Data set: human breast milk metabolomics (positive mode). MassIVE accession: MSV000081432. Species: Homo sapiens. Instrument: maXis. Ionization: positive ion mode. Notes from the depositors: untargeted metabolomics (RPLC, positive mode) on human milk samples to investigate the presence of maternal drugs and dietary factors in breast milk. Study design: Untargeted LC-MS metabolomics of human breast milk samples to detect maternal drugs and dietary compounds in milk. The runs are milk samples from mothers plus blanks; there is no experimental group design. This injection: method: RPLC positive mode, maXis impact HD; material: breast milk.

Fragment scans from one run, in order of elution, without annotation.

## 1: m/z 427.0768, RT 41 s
(52.9481, 13),(79.9117, 10),(140.9858, 20),(142.9992, 11),(143.0254, 12),(157.1015, 11),(158.0472, 13),(158.9959, 19),(161.0149, 12),(163.0621, 15),(170.9989, 13),(173.0128, 15),(176.0961, 12),(181.0608, 11),(187.0150, 11),(195.0035, 11),(195.0133, 29),(198.9892, 11),(200.0326, 14),(203.0449, 16),(219.0171, 11),(233.2398, 12),(233.9052, 10),(237.0284, 23),(261.0252, 38),(261.0706, 14),(262.8918, 12),(279.0399, 100),(282.1117, 11),(295.9499, 15),(296.9253, 10),(302.8012, 12),(317.9182, 11),(321.0437, 16),(365.1106, 11),(410.1219, 11)

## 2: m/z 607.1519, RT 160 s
(135.9175, 5),(146.0706, 5),(171.0185, 6),(204.0422, 5),(213.1204, 5),(220.9265, 5),(225.1122, 5),(226.0226, 10),(236.8576, 5),(240.1363, 6),(241.1447, 5),(245.0779, 6),(245.7661, 6),(268.9865, 5),(276.1638, 4),(301.0726, 100),(302.0764, 25),(303.0638, 12),(316.6793, 6),(319.0805, 5),(329.0708, 16),(353.1167, 6),(361.7262, 5),(379.9892, 6),(409.1166, 5),(415.9886, 5),(421.8515, 5),(422.8605, 5),(429.0061, 5),(460.9709, 5),(464.9873, 6),(465.0816, 5),(481.0175, 6),(528.0215, 5),(530.8436, 5),(580.3534, 5)

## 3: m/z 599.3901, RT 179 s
(79.0665, 17),(84.0448, 16),(84.0780, 14),(102.0912, 94),(110.0709, 19),(115.0384, 25),(120.0792, 34),(123.1155, 26),(129.1020, 24),(186.1331, 19),(188.1127, 15),(202.1079, 36),(216.1217, 59),(217.0849, 13),(226.1221, 27),(231.1221, 15),(232.1337, 14),(240.1288, 24),(249.1078, 17),(258.1216, 13),(263.1021, 13),(298.2025, 59),(299.2000, 14),(302.1924, 15),(316.2130, 13),(324.2177, 26),(332.9944, 15),(369.6872, 14),(385.2721, 91),(385.3418, 14),(416.2245, 36),(423.2005, 14),(442.1956, 20),(445.2314, 13),(536.3086, 13),(599.3893, 100)

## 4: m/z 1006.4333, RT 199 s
(147.1133, 15),(167.0829, 17),(173.1288, 18),(189.0853, 16),(199.0750, 21),(213.0882, 24),(215.1407, 16),(231.0971, 31),(243.1352, 27),(244.1358, 19),(280.1625, 19),(298.1767, 15),(308.1609, 21),(310.1779, 58),(326.1688, 100),(344.1884, 16),(428.2159, 15),(439.2157, 29),(459.2269, 17),(473.2211, 16),(474.2279, 20),(508.2842, 15),(524.2344, 25),(525.2310, 14),(526.2397, 15),(540.2663, 59),(542.2407, 25),(543.2570, 19),(560.2542, 16),(603.8165, 14),(627.3388, 18),(637.3152, 36),(653.3425, 28),(655.3283, 20),(673.3380, 15),(740.3956, 18)

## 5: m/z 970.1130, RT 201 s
(102.0538, 21),(133.0584, 21),(147.1124, 30),(173.1286, 24),(183.1503, 30),(185.0938, 25),(187.1450, 21),(203.1009, 26),(213.0876, 67),(215.1396, 33),(231.0961, 47),(243.1331, 45),(280.1637, 27),(298.1787, 41),(308.1616, 42),(310.1741, 63),(312.1566, 28),(326.1710, 100),(327.1708, 32),(330.1656, 28),(344.1833, 52),(395.1874, 25),(413.2048, 25),(421.2060, 22),(455.2119, 28),(473.2234, 50),(526.2844, 22),(540.2645, 65),(541.2653, 22),(542.2476, 52),(543.2451, 26),(560.2512, 20),(637.3150, 28),(655.3297, 22),(966.4537, 25),(967.4449, 30)

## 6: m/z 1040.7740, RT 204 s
(104.0537, 47),(133.0609, 80),(157.1086, 51),(161.0746, 28),(172.0730, 33),(183.1509, 31),(189.0693, 20),(226.1723, 20),(264.1004, 22),(274.0948, 21),(275.1705, 20),(303.1114, 31),(340.1828, 25),(410.2917, 20),(431.7892, 25),(544.6542, 20),(556.6844, 22),(692.7099, 31),(693.0599, 23),(776.8336, 25),(793.4215, 28),(793.7546, 30),(794.1154, 26),(820.0927, 25),(826.1147, 52),(826.4561, 22),(854.4720, 29),(854.8105, 31),(863.7983, 74),(864.1636, 35),(864.4653, 24),(882.0201, 21),(933.8662, 21),(1036.6357, 21),(1036.7786, 22),(1040.7734, 100)

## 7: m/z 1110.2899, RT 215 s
(86.0965, 11),(90.0617, 3),(120.0793, 5),(129.1066, 7),(183.1501, 19),(189.1249, 9),(191.1148, 4),(197.1291, 3),(205.8663, 3),(211.1445, 30),(212.1438, 9),(213.0875, 5),(219.1125, 6),(268.1634, 3),(286.1751, 100),(287.1797, 13),(288.1833, 6),(320.1780, 4),(385.2401, 4),(500.1781, 4),(810.6707, 4),(811.3995, 3),(840.3966, 3),(847.4360, 4),(961.4691, 4),(974.9600, 5),(977.1771, 3),(981.9464, 3),(998.3374, 3),(1056.8032, 3),(1091.8495, 3),(1110.2826, 5)

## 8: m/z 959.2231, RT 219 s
(176.9283, 4),(183.1499, 38),(189.0871, 4),(189.1231, 8),(197.1278, 3),(211.1445, 35),(212.1460, 6),(284.1624, 4),(286.1758, 100),(287.1797, 27),(385.2437, 5),(386.2491, 4),(433.2329, 3),(488.8359, 3),(644.3077, 4),(859.4083, 4),(930.9446, 4),(955.4113, 4)

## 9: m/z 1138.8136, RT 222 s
(86.0938, 4),(122.1635, 5),(139.0618, 4),(140.0716, 4),(183.1493, 37),(189.1264, 5),(210.8476, 6),(211.1440, 18),(212.1443, 7),(233.1615, 5),(239.1792, 4),(241.0829, 4),(259.0962, 4),(261.1570, 4),(285.7396, 5),(286.1764, 100),(287.1782, 25),(366.1445, 4),(385.2425, 4),(395.2203, 4),(459.2099, 4),(591.2847, 6),(756.0150, 4),(789.4126, 4),(871.7511, 4),(876.1351, 5),(899.4654, 5),(909.5571, 4),(917.8733, 4),(1014.5082, 4),(1043.2651, 4),(1084.6040, 4),(1111.6646, 4),(1134.4474, 4),(1138.8300, 4)

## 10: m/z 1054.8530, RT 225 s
(116.0654, 9),(138.0535, 10),(143.0851, 11),(156.1166, 13),(182.9706, 9),(183.1462, 9),(186.0814, 9),(199.1258, 8),(200.0976, 8),(204.0877, 9),(211.1459, 23),(213.0848, 10),(228.1711, 100),(229.1730, 20),(230.1147, 8),(256.1673, 11),(285.1553, 9),(297.1279, 11),(311.2130, 10),(327.2241, 9),(353.1020, 12),(439.3073, 8),(440.3203, 9),(485.2210, 9),(584.3593, 8),(601.2502, 9),(691.7075, 11),(696.5782, 9),(716.8198, 10),(733.8740, 9),(749.2802, 10),(759.2162, 9),(793.1130, 9),(877.8427, 17),(908.0653, 8),(961.3289, 9)

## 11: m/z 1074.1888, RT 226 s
(133.0565, 7),(159.1061, 8),(168.0701, 8),(183.1496, 19),(184.1608, 7),(189.0868, 7),(189.1235, 13),(191.0298, 8),(204.0816, 7),(211.1430, 16),(212.1516, 7),(286.1763, 100),(287.1768, 11),(362.1609, 7),(386.2022, 7),(387.1443, 8),(390.2090, 7),(395.1964, 7),(401.2375, 9),(494.2338, 8),(607.7544, 8),(651.2651, 8),(673.4205, 7),(676.3641, 9),(720.4557, 8),(760.8535, 8),(761.3086, 7),(827.2112, 7),(840.8456, 8),(864.0378, 7),(895.8372, 7),(903.0269, 8),(929.2354, 7),(972.7943, 9),(1014.9429, 8),(1021.8449, 7)

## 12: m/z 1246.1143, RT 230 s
(86.0975, 10),(126.0559, 14),(138.0549, 17),(144.0663, 19),(168.0667, 20),(186.0777, 14),(189.1202, 10),(197.0665, 10),(199.0583, 10),(204.0876, 18),(211.1418, 22),(274.0885, 16),(282.1420, 11),(286.1758, 100),(287.1785, 18),(346.1252, 12),(355.2003, 10),(385.2490, 25),(386.2441, 13),(479.2968, 10),(512.2084, 21),(517.2148, 11),(659.2231, 11),(666.8600, 10),(808.7123, 11),(841.9362, 10),(979.9608, 11),(987.9794, 12),(989.3386, 11),(1045.5248, 14),(1046.4891, 11),(1095.5905, 10),(1105.0132, 11),(1130.7007, 13),(1160.8925, 11),(1246.1134, 21)

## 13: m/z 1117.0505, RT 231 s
(86.0965, 5),(101.0720, 4),(183.1492, 17),(184.1552, 7),(189.1216, 5),(190.1173, 5),(211.1442, 22),(260.0860, 4),(286.1761, 100),(287.1797, 24),(288.1839, 4),(373.2444, 4),(385.2425, 12),(401.2391, 4),(416.1392, 5),(563.1966, 5),(685.4375, 6),(710.8076, 5),(774.3444, 4),(774.8741, 5),(808.3935, 4),(809.8562, 5),(850.3939, 5),(850.8701, 9),(859.3928, 5),(859.8845, 4),(868.8968, 4),(912.4437, 4),(916.4219, 4),(916.9464, 7),(917.9080, 4),(924.9247, 8),(965.9625, 6),(974.4622, 4),(974.9726, 10),(975.4688, 6)

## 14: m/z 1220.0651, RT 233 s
(85.0254, 11),(156.0733, 9),(167.0809, 10),(169.1273, 13),(186.0702, 18),(211.1395, 26),(237.1337, 9),(286.1703, 78),(287.1703, 15),(302.1674, 11),(311.0706, 14),(330.1210, 10),(333.0539, 100),(333.1060, 11),(335.0469, 22),(355.0386, 15),(356.0376, 12),(368.1382, 12),(385.2359, 13),(561.7672, 10),(569.2316, 10),(634.9878, 11),(787.8633, 11),(801.7109, 12),(817.9459, 11),(1011.4788, 10),(1057.4841, 12),(1070.0034, 11),(1144.9440, 10),(1149.0103, 11),(1149.2664, 11),(1149.5359, 10),(1170.5309, 10),(1190.7209, 10),(1215.7162, 13),(1215.8409, 11)

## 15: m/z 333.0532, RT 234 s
(102.0844, 16),(107.0830, 13),(108.0416, 27),(108.0644, 14),(117.0359, 19),(124.1095, 13),(142.1166, 32),(147.1123, 12),(156.0074, 29),(156.0768, 16),(157.0717, 15),(158.0049, 13),(158.0523, 20),(163.1103, 13),(172.2083, 14),(186.0102, 11),(198.0101, 12),(202.1009, 12),(202.8901, 11),(214.1092, 13),(219.0178, 15),(230.0981, 17),(240.0018, 12),(246.9219, 12),(259.8948, 14),(264.0908, 11),(276.0460, 14),(277.0310, 15),(288.9585, 13),(312.0591, 14),(315.0581, 12),(324.0588, 22),(325.0006, 12),(326.9063, 14),(331.2100, 18),(333.0513, 100)

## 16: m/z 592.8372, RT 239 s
(112.0764, 14),(115.0876, 31),(120.0805, 36),(129.1021, 60),(147.1132, 23),(169.1335, 21),(171.1133, 15),(181.0975, 18),(185.0918, 31),(197.1020, 29),(197.1309, 24),(198.1257, 26),(199.1085, 22),(214.1334, 13),(217.1353, 53),(226.1174, 100),(226.1567, 21),(227.1294, 13),(244.1657, 54),(245.1271, 31),(245.1692, 16),(268.1277, 24),(292.1846, 16),(295.1481, 14),(296.1706, 28),(313.1965, 17),(329.2235, 15),(339.2013, 33),(341.1436, 23),(416.2448, 13),(444.2385, 20),(445.2297, 14),(485.3047, 13),(507.2252, 18),(582.3630, 29),(583.8351, 12)

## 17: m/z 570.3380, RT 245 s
(104.1051, 23),(105.1125, 9),(124.9964, 8),(125.0965, 10),(130.1037, 8),(133.0831, 8),(147.1317, 8),(163.0089, 7),(166.1225, 9),(179.0976, 7),(181.0289, 9),(184.0729, 100),(196.0770, 8),(198.9377, 8),(232.9517, 8),(243.1397, 8),(291.1920, 8),(300.9847, 8),(304.9013, 11),(346.9022, 8),(364.8788, 9),(369.0676, 12),(381.8397, 10),(413.0231, 9),(434.3337, 8),(434.4000, 9),(452.2360, 15),(458.7711, 7),(470.8566, 9),(476.9235, 7),(485.0717, 7),(510.2447, 8),(511.2375, 14),(512.9784, 7),(535.3240, 11),(552.3260, 10)

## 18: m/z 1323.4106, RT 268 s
(84.0791, 19),(86.0968, 32),(120.0811, 48),(121.0840, 19),(126.0560, 25),(129.1022, 18),(136.0759, 79),(137.0758, 29),(138.0550, 100),(144.0635, 18),(159.0956, 17),(168.0658, 41),(186.0756, 34),(187.0776, 15),(197.1285, 41),(201.1242, 23),(204.0874, 73),(205.0904, 28),(231.1196, 16),(233.1621, 15),(250.1205, 15),(252.1119, 15),(265.1197, 27),(274.0887, 21),(325.1891, 15),(366.1405, 30),(367.1380, 17),(396.2222, 22),(495.2930, 16),(608.3687, 16),(825.2802, 14),(843.7190, 14),(1023.9500, 16),(1129.8848, 16),(1276.8774, 19),(1323.4132, 18)

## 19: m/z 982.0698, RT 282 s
(115.0838, 25),(120.0816, 41),(129.1026, 32),(136.0744, 40),(167.0790, 25),(169.0979, 55),(169.1329, 35),(183.1513, 53),(197.1300, 34),(198.1244, 55),(199.1074, 24),(209.1303, 20),(211.1435, 70),(217.1322, 47),(226.1190, 100),(227.1033, 27),(245.1300, 48),(261.1231, 23),(268.1645, 53),(282.1814, 56),(318.1443, 21),(324.2255, 20),(340.1618, 36),(367.2365, 34),(408.2003, 22),(410.2366, 27),(473.2404, 59),(480.3196, 23),(487.2873, 26),(549.3364, 21),(566.3290, 23),(677.4064, 23),(693.3747, 22),(712.3981, 26),(889.5465, 22),(917.4538, 22)

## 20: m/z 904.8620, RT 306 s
(110.0707, 41),(115.0842, 33),(129.1030, 67),(130.0665, 25),(136.0768, 33),(146.0943, 35),(179.0870, 27),(183.1529, 28),(198.1280, 40),(200.1061, 36),(203.1219, 53),(204.1252, 25),(209.0932, 24),(211.1460, 44),(217.1296, 26),(226.1178, 100),(227.1568, 26),(243.1434, 54),(245.1272, 62),(280.1643, 29),(282.1879, 27),(323.1690, 50),(325.1837, 32),(349.1495, 23),(354.1758, 35),(365.2032, 24),(415.2386, 27),(453.2416, 35),(470.2544, 28),(549.3090, 25),(615.3519, 31),(625.3690, 28),(626.3538, 23),(648.4274, 26),(662.3784, 29),(700.3726, 24)

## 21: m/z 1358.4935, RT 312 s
(120.0790, 35),(129.0997, 32),(132.1020, 50),(136.0750, 57),(169.0973, 38),(183.1477, 78),(186.0757, 41),(204.0884, 69),(211.1465, 51),(226.1174, 100),(233.1293, 35),(244.1646, 52),(245.1277, 48),(261.1275, 39),(268.1664, 56),(366.1369, 45),(367.2379, 49),(410.2381, 60),(411.2454, 35),(425.2507, 34),(437.2152, 53),(465.2136, 39),(473.2343, 84),(474.2417, 43),(528.2842, 33),(566.3252, 34),(578.3001, 60),(584.3032, 33),(682.8690, 36),(713.3956, 34),(848.3907, 36),(889.5450, 59),(890.5413, 34),(1167.6062, 34),(1172.6151, 40),(1335.6838, 35)

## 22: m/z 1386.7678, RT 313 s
(169.1342, 26),(183.1472, 54),(211.1446, 42),(226.1187, 79),(233.1281, 45),(244.1659, 61),(261.1216, 26),(268.1666, 100),(269.1700, 25),(282.1808, 30),(340.1799, 29),(367.2357, 56),(368.2369, 27),(410.2407, 82),(411.2480, 33),(453.2488, 30),(465.2131, 31),(473.2368, 25),(480.3204, 47),(481.3177, 27),(566.3273, 35),(578.3011, 45),(584.3124, 43),(584.8120, 29),(682.3740, 26),(682.8702, 38),(736.3692, 40),(737.3632, 26),(738.9012, 29),(776.4674, 30),(788.4357, 27),(942.5072, 26),(1284.6997, 48),(1363.7366, 81),(1364.7394, 63),(1365.7438, 40)

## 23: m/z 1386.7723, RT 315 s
(120.0812, 38),(136.0765, 66),(168.0642, 42),(169.0980, 33),(183.1513, 36),(204.0871, 77),(226.1195, 52),(233.1328, 36),(240.1791, 29),(244.1669, 36),(245.1298, 44),(268.1654, 34),(318.1493, 29),(340.1597, 41),(341.1645, 42),(367.2297, 57),(411.2452, 34),(453.2425, 32),(460.2248, 52),(465.2133, 45),(550.3306, 38),(566.3332, 70),(578.2960, 64),(584.3109, 30),(682.3676, 43),(683.3765, 53),(727.9542, 34),(736.3605, 100),(776.4703, 36),(922.0187, 36),(961.4756, 55),(1284.6959, 44),(1285.7007, 35),(1363.7496, 46),(1364.7391, 85),(1365.7379, 30)

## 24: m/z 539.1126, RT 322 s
(104.1070, 11),(105.1089, 8),(125.0016, 5),(127.0112, 4),(163.0162, 5),(184.0731, 42),(185.0724, 6),(186.0863, 8),(326.8874, 4),(335.2678, 5),(345.8953, 4),(366.9162, 4),(376.9333, 5),(384.9645, 5),(393.0725, 4),(394.0926, 4),(396.0941, 4),(398.0977, 5),(408.0744, 5),(416.1580, 5),(422.0878, 10),(424.0874, 8),(436.1094, 5),(437.1244, 5),(438.0910, 5),(445.0579, 4),(446.1633, 5),(450.0823, 12),(452.0910, 5),(465.1066, 4),(480.0965, 21),(482.0980, 7),(483.1042, 4),(518.3296, 7),(537.0984, 7),(539.1092, 100)

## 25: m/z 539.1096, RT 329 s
(89.0590, 10),(116.9128, 8),(184.0740, 21),(185.0739, 9),(189.9353, 8),(250.1765, 9),(253.1912, 9),(264.9394, 9),(269.9294, 9),(274.1392, 7),(277.9604, 7),(306.8761, 9),(307.8030, 9),(308.0542, 8),(310.9464, 7),(338.0806, 8),(395.9160, 8),(405.0776, 9),(406.0558, 11),(407.0564, 13),(412.0972, 10),(423.0877, 9),(424.0917, 10),(450.0912, 14),(451.0879, 10),(452.0847, 17),(453.1088, 10),(457.1078, 8),(463.0887, 8),(480.0995, 23),(481.0995, 13),(484.1042, 12),(488.9893, 10),(491.2116, 8),(495.8220, 8),(539.1089, 100)

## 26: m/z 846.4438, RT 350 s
(107.0860, 4),(119.0858, 100),(120.0886, 6),(129.0550, 6),(135.0803, 35),(136.0856, 4),(147.0647, 6),(281.1374, 14),(415.2112, 45),(416.2169, 10),(437.1934, 23)

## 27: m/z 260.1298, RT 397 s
(107.0822, 8),(115.0609, 14),(123.1170, 9),(136.9273, 6),(137.0646, 9),(143.0777, 6),(147.9550, 6),(153.9184, 9),(159.1136, 9),(166.0724, 10),(167.0741, 19),(167.9439, 5),(169.0897, 10),(180.9218, 10),(180.9886, 10),(181.0688, 5),(182.0787, 6),(183.0952, 28),(184.0988, 68),(184.9926, 5),(185.1020, 9),(188.8518, 8),(191.0765, 8),(195.0927, 12),(201.8642, 6),(202.8822, 9),(204.1029, 9),(206.0972, 8),(211.9166, 9),(212.8843, 8),(214.0664, 8),(225.8641, 11),(239.9481, 7),(244.1246, 6),(244.2194, 5),(260.1334, 100)

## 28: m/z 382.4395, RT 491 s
(96.0829, 12),(101.0940, 8),(109.0642, 9),(114.9651, 10),(116.9709, 9),(117.9426, 11),(118.9789, 9),(121.1025, 9),(139.0080, 8),(147.1222, 11),(151.9856, 9),(155.0777, 10),(156.0446, 8),(158.0775, 8),(166.9718, 8),(167.0437, 9),(173.0052, 9),(184.0748, 9),(186.2224, 11),(203.0213, 8),(209.0791, 9),(211.8996, 9),(212.9804, 11),(214.2555, 8),(216.2536, 11),(224.0934, 8),(233.1916, 8),(277.2485, 11),(300.8056, 19),(301.1263, 10),(302.2934, 9),(320.3015, 11),(339.2259, 10),(340.2261, 9),(363.3201, 10),(382.4359, 100)

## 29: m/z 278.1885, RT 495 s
(64.9057, 7),(65.9299, 5),(109.1013, 8),(117.0654, 7),(121.0290, 11),(122.0294, 6),(124.0842, 8),(133.1023, 6),(144.8594, 7),(145.0628, 6),(149.0236, 100),(150.0236, 7),(151.0735, 6),(155.0839, 5),(165.0710, 6),(167.0383, 7),(169.8738, 7),(174.9005, 9),(179.0922, 6),(188.0386, 5),(189.0731, 12),(191.0854, 24),(192.8808, 6),(201.0441, 7),(205.0961, 13),(215.8938, 7),(217.9022, 6),(218.1045, 9),(218.8687, 6),(219.0598, 17),(233.1308, 6),(257.0871, 5),(261.1573, 6),(262.1574, 7),(263.2206, 8),(271.9086, 6)

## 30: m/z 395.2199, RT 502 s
(116.9747, 23),(118.9693, 20),(130.9989, 26),(141.0226, 14),(142.9997, 24),(145.0127, 15),(148.9628, 15),(152.9985, 16),(158.9944, 41),(159.0198, 15),(161.0116, 17),(162.9866, 24),(170.9942, 23),(171.0292, 17),(172.9906, 15),(173.0098, 50),(174.9896, 71),(175.9947, 17),(176.9872, 19),(177.0056, 37),(181.0518, 31),(184.0753, 24),(184.9855, 23),(185.0091, 27),(187.0300, 15),(189.0067, 100),(191.0031, 32),(195.0675, 14),(199.0297, 16),(203.0248, 16),(209.0854, 22),(213.0435, 16),(267.0847, 15),(313.1644, 26),(315.1650, 18),(331.1746, 17)

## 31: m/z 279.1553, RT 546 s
(87.0476, 12),(95.0020, 8),(95.0853, 9),(115.0497, 9),(117.0718, 11),(121.0277, 11),(121.0615, 10),(128.9741, 8),(140.0521, 11),(149.0237, 100),(150.0276, 16),(151.0069, 10),(155.0842, 8),(160.9765, 11),(166.9965, 9),(172.0988, 12),(173.0475, 10),(178.0798, 9),(179.0835, 15),(180.0851, 9),(184.0737, 8),(190.0522, 8),(191.0839, 12),(201.0446, 16),(202.1176, 8),(203.0814, 10),(204.0919, 18),(205.0973, 10),(207.1193, 14),(207.8925, 9),(214.0248, 9),(218.1054, 26),(219.0610, 10),(228.9027, 9),(248.1295, 21),(277.2271, 10)

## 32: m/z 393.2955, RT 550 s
(83.0877, 5),(94.0646, 4),(98.9839, 5),(114.9688, 5),(121.9631, 6),(122.9728, 5),(123.0808, 5),(140.9782, 5),(148.0367, 5),(149.0231, 100),(150.0269, 5),(151.1487, 4),(167.0315, 9),(181.0825, 5),(182.9616, 5),(184.0718, 30),(189.0058, 8),(190.0577, 5),(205.1501, 5),(207.0708, 4),(210.9216, 4),(254.9012, 8),(264.1525, 5),(264.2665, 9),(265.2747, 4),(267.0195, 4),(279.1569, 4),(281.1621, 5),(281.1965, 5),(307.1603, 4),(311.1413, 5),(311.8850, 5),(313.0728, 4),(331.1802, 5),(367.1971, 5),(393.2921, 14)

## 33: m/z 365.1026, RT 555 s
(95.0853, 15),(99.9673, 11),(104.1015, 12),(124.9960, 32),(125.0181, 12),(128.0682, 14),(135.1254, 11),(152.9675, 11),(153.0904, 12),(154.9679, 13),(162.0502, 11),(163.0741, 12),(179.1447, 10),(179.1740, 12),(184.0716, 56),(184.8875, 27),(215.1401, 10),(217.0571, 10),(218.2007, 11),(225.9798, 11),(255.1360, 11),(258.2317, 10),(261.1260, 12),(263.1938, 11),(264.2658, 32),(264.3140, 9),(265.0805, 10),(266.9285, 11),(268.1283, 10),(281.1431, 10),(301.8221, 12),(303.2256, 10),(305.0853, 17),(347.0954, 12),(363.1324, 9),(365.1053, 100)

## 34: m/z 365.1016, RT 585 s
(92.9455, 9),(111.1113, 7),(154.0530, 7),(158.9628, 7),(159.0296, 6),(162.9973, 8),(172.0975, 9),(180.0951, 7),(184.0732, 8),(184.8849, 8),(185.0388, 6),(194.0708, 8),(200.2363, 8),(202.1649, 6),(203.0517, 9),(211.0275, 7),(215.1363, 11),(233.2258, 7),(249.1786, 7),(251.0807, 6),(264.2063, 7),(265.2802, 7),(269.1274, 9),(280.1530, 7),(284.2946, 7),(287.1466, 8),(294.1447, 7),(297.1525, 7),(298.0201, 7),(299.1261, 10),(303.2002, 7),(347.0866, 7),(347.1251, 7),(347.1584, 7),(363.1744, 7),(365.0999, 100)

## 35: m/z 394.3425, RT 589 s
(119.0782, 1),(131.0022, 1),(134.0952, 14),(135.0990, 3),(136.0996, 1),(145.9899, 1),(149.0950, 1),(157.1065, 1),(157.9762, 1),(158.9647, 1),(163.1473, 1),(172.0991, 1),(173.0953, 1),(174.9873, 1),(181.0848, 1),(184.0725, 1),(189.0090, 1),(223.0948, 1),(251.1633, 1),(253.1930, 1),(259.8050, 1),(262.8707, 1),(264.2662, 1),(265.0831, 1),(287.2346, 1),(304.9164, 1),(312.6851, 1),(322.2480, 7),(323.2535, 5),(324.2632, 1),(340.2930, 1),(349.2695, 1),(355.2439, 1),(356.2400, 1),(369.1909, 1),(394.3437, 100)

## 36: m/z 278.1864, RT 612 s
(87.0435, 10),(87.0583, 13),(91.0557, 14),(105.9302, 14),(113.0789, 14),(115.0533, 12),(117.0678, 20),(121.0267, 10),(121.0617, 11),(129.0659, 13),(137.0702, 10),(141.0882, 16),(147.1154, 10),(149.0216, 100),(150.0200, 14),(150.0258, 10),(165.0617, 12),(172.0979, 13),(173.0947, 12),(179.0781, 15),(180.0831, 10),(186.0304, 16),(189.0630, 20),(190.0768, 14),(191.0826, 25),(196.0567, 13),(196.9806, 12),(201.0432, 28),(203.0838, 20),(205.0994, 16),(213.1084, 11),(218.1054, 10),(219.1165, 10),(233.1317, 19),(237.9055, 10),(276.2730, 10)

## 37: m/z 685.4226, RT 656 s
(87.0421, 1),(88.0585, 1),(117.0870, 1),(151.1442, 1),(158.1245, 1),(158.9680, 1),(203.1252, 1),(254.0986, 1),(273.1806, 1),(313.0088, 1),(323.0479, 1),(342.2026, 1),(351.2115, 1),(365.1419, 1),(391.1493, 1),(394.7430, 1),(438.7825, 1),(440.1452, 1),(440.1988, 1),(495.2561, 1),(496.2583, 1),(497.2600, 1),(498.2639, 1),(528.3727, 1),(552.3217, 1),(553.3269, 3),(554.3237, 1),(590.9163, 1),(607.3913, 1),(608.2930, 1),(609.3892, 1),(610.3880, 1),(664.4465, 1),(666.4406, 1),(672.9553, 1),(685.4226, 100)

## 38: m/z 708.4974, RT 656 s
(383.1307, 4),(439.1943, 22),(440.1981, 9),(495.2563, 79),(496.2611, 27),(497.2620, 7),(551.3183, 93),(552.3209, 29),(553.3250, 11),(607.3784, 100),(608.3818, 36),(609.3891, 10),(663.4404, 63),(664.4434, 31),(665.4451, 11),(666.4542, 3),(708.4915, 5)

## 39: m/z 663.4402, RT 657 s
(117.0870, 6),(122.0910, 7),(133.0611, 6),(147.1181, 8),(158.9605, 13),(165.0858, 6),(167.1383, 7),(205.1018, 6),(234.1749, 7),(247.1994, 7),(251.0343, 9),(292.6948, 7),(294.1674, 6),(294.9345, 11),(305.2118, 6),(308.7434, 7),(327.0771, 6),(383.1352, 12),(437.7962, 6),(439.1945, 48),(440.1938, 10),(443.2995, 7),(457.1931, 6),(495.2557, 100),(496.2599, 47),(497.2721, 11),(499.2095, 6),(551.3167, 60),(552.3214, 27),(552.4703, 6),(553.3319, 6),(607.3778, 44),(608.3774, 6),(609.3924, 16),(639.5070, 8),(663.4393, 6)

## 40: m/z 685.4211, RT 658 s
(88.0453, 1),(89.0592, 2),(117.0901, 1),(133.0838, 2),(175.0340, 1),(242.8469, 1),(242.9305, 1),(279.0830, 1),(311.1507, 1),(339.1349, 1),(354.9596, 1),(365.1490, 1),(372.2359, 1),(379.9275, 1),(386.1561, 1),(400.7525, 1),(420.7293, 1),(424.2514, 1),(426.8635, 1),(440.1997, 1),(447.2460, 1),(496.2652, 3),(497.2664, 2),(532.0017, 1),(552.3145, 2),(553.3183, 3),(555.3375, 1),(564.2642, 1),(610.3880, 1),(642.7073, 1),(665.4432, 3),(669.8330, 1),(671.3619, 1),(683.4233, 1),(683.6607, 2),(685.4216, 100)
